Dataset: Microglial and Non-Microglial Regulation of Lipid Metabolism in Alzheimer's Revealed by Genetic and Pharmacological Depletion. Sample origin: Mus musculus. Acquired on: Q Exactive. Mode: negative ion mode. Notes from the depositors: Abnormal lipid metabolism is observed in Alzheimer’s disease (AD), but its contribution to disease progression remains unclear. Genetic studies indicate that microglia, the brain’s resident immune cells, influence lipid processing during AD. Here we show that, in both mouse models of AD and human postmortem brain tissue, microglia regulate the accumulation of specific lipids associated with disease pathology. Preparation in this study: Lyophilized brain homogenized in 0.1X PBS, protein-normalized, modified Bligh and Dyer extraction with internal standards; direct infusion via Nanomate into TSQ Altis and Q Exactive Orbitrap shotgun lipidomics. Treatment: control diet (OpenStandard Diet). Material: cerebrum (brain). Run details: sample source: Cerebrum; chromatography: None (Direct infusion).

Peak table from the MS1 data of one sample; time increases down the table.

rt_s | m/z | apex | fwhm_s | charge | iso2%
87 | 708.944 | 1.6e4 | 6 | - | -
87 | 779.576 | 1.5e4 | 10 | - | -
87 | 863.430 | 1.3e4 | 12 | - | -
87 | 594.960 | 1.3e4 | 8 | - | -
87 | 563.369 | 1.2e4 | 8 | - | -
87 | 857.928 | 1.2e4 | 6 | - | -
87 | 686.855 | 1.0e4 | 9 | - | -
87 | 696.352 | 1.2e4 | 6 | - | -
87 | 818.580 | 1.2e4 | 7 | - | -
88 | 774.934 | 2.5e4 | 4 | - | -
88 | 812.541 | 2.0e4 | 4 | - | -
88 | 595.231 | 1.5e4 | 8 | - | -
88 | 774.526 | 1.4e4 | 7 | - | -
89 | 766.311 | 1.3e4 | 10 | - | -
89 | 796.985 | 1.1e4 | 5 | - | -
89 | 896.978 | 1.5e4 | 7 | - | -
89 | 802.955 | 1.3e4 | 10 | - | -
89 | 959.922 | 1.1e4 | 4 | - | -
90 | 850.926 | 1.7e4 | 6 | - | -
90 | 694.953 | 1.4e4 | 9 | - | -
90 | 587.305 | 1.3e4 | 6 | - | -
90 | 833.927 | 1.2e4 | 5 | - | -
90 | 783.929 | 1.2e4 | 4 | - | -
91 | 836.616 | 1.8e4 | 9 | - | -
91 | 643.552 | 1.5e4 | 9 | - | -
91 | 718.463 | 1.8e4 | 8 | - | -
92 | 710.444 | 1.7e4 | 3 | - | -
92 | 847.641 | 1.4e4 | 6 | - | -
92 | 957.921 | 1.2e4 | 15 | - | -
92 | 570.963 | 1.4e4 | 6 | - | -
92 | 574.955 | 1.0e4 | 3 | - | -
93 | 584.962 | 1.2e4 | 8 | - | -
93 | 684.955 | 1.6e4 | 18 | - | -
93 | 720.953 | 1.6e4 | 5 | - | -
93 | 602.969 | 1.4e4 | 16 | - | -
93 | 640.946 | 1.1e4 | 7 | - | -
95 | 601.950 | 1.2e4 | 5 | - | -
96 | 610.955 | 1.7e4 | 24 | - | -
96 | 787.566 | 1.5e4 | 17 | - | -
96 | 659.446 | 1.5e4 | 9 | - | -
